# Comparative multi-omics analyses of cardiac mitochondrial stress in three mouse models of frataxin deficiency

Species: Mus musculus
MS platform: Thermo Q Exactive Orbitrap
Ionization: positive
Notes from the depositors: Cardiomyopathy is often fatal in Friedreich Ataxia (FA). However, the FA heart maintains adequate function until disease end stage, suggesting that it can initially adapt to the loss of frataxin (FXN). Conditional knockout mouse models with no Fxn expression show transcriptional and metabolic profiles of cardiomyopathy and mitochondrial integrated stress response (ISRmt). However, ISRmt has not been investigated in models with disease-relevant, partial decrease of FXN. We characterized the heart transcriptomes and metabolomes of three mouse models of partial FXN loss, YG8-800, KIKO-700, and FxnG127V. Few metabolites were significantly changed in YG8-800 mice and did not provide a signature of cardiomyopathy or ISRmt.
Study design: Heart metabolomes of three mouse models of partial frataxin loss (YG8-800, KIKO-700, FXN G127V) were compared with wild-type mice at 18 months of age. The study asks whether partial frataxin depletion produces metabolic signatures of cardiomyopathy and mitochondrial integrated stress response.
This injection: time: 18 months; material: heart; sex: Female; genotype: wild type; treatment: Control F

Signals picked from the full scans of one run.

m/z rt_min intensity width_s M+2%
228.051 9.21 6.6e4 24 -
180.065 9.21 6.2e4 7 -
270.061 9.21 6.1e4 9 -
139.050 9.24 2.4e5 23 -
208.075 9.24 1.7e5 46 -
188.128 9.24 1.6e5 16 -
136.022 9.24 1.5e5 38 -
392.287 9.24 1.2e5 12 -
183.062 9.24 1.1e5 37 -
286.026 9.24 1.1e5 9 -
423.114 9.24 9.4e4 15 -
164.071 9.24 9.4e4 50 -
186.185 9.24 8.7e4 46 -
339.018 9.24 8.6e4 35 -
279.159 9.24 7.7e4 41 -
140.070 9.24 7.5e4 34 -
230.113 9.24 7.5e4 7 -
159.100 9.24 7.2e4 26 -
140.034 9.24 6.7e4 35 -
244.075 9.24 5.7e4 6 -
203.103 9.26 1.6e5 12 -
153.066 9.26 1.4e5 59 -
218.102 9.26 1.2e5 42 -
126.066 9.26 1.1e5 41 -
167.082 9.26 1.1e5 41 -
302.095 9.26 8.5e4 15 -
172.170 9.26 7.9e4 35 -
147.055 9.26 7.8e4 36 -
164.067 9.26 7.5e4 31 -
833.241 9.26 6.9e4 36 -
334.128 9.26 6.8e4 10 -
241.227 9.26 6.5e4 35 -
153.102 9.26 6.2e4 35 -
384.055 9.26 5.7e4 27 -
378.133 9.26 5.7e4 11 -
324.076 9.26 5.5e4 14 -
288.144 9.26 5.4e4 7 -
145.134 9.26 5.2e4 33 -
172.133 9.26 5.0e4 34 -
164.082 9.26 5.0e4 5 -
240.065 9.26 4.9e4 42 -
270.049 9.26 4.7e4 9 -
218.154 9.26 4.4e4 34 -
197.090 9.28 2.4e5 12 -
164.136 9.28 9.3e4 158 -
199.001 9.28 8.3e4 45 -
420.332 9.28 7.0e4 51 -
118.122 9.28 5.7e4 40 -
386.239 9.28 5.5e4 16 -
127.123 9.28 5.1e4 30 -
183.113 9.28 4.3e4 12 -
400.020 9.28 3.9e4 12 -
417.150 9.30 1.5e5 15 -
230.140 9.30 1.1e5 36 -
318.072 9.30 1.0e5 15 -
161.071 9.30 1.0e5 44 -
176.139 9.30 9.6e4 23 -
340.054 9.30 8.6e4 12 -
180.102 9.30 6.9e4 50 -
195.088 9.30 6.3e4 42 -
376.031 9.30 6.2e4 19 -
182.026 9.30 4.7e4 23 -
400.075 9.30 4.4e4 12 -
323.040 9.30 4.3e4 37 -
264.253 9.30 4.3e4 11 -
238.165 9.30 3.9e4 33 -
109.076 9.32 2.2e5 29 -
129.139 9.32 1.1e5 30 -
277.089 9.32 7.9e4 14 -
184.046 9.32 6.0e4 35 -
252.189 9.32 5.2e4 15 -
146.060 9.32 4.5e4 30 -
178.086 9.32 4.4e4 7 -
164.107 9.32 4.2e4 36 -
160.076 9.32 3.6e4 12 -
210.112 9.34 5.1e4 42 -
219.072 9.34 4.9e4 9 -
101.107 9.34 4.6e4 30 -
202.107 9.34 4.4e4 33 -
76.076 9.34 3.7e4 33 -
234.077 9.36 2.8e5 41 -
127.106 9.36 2.1e5 23 -
162.087 9.36 1.1e5 15 -
226.048 9.36 7.7e4 41 -
143.118 9.36 6.5e4 38 -
177.066 9.36 5.5e4 36 -
192.087 9.38 2.5e5 11 -
205.068 9.38 2.0e5 18 -
277.137 9.38 1.7e5 15 -
203.015 9.38 1.4e5 18 -
181.097 9.38 5.7e4 42 -
307.100 9.38 5.5e4 9 -
250.051 9.38 5.4e4 29 -
180.978 9.38 4.6e4 28 -
216.084 9.38 4.5e4 9 -
282.068 9.38 4.5e4 8 -
303.036 9.38 4.3e4 9 -
297.991 9.38 3.9e4 18 -
298.046 9.40 1.2e5 14 -
112.076 9.40 7.4e4 50 -
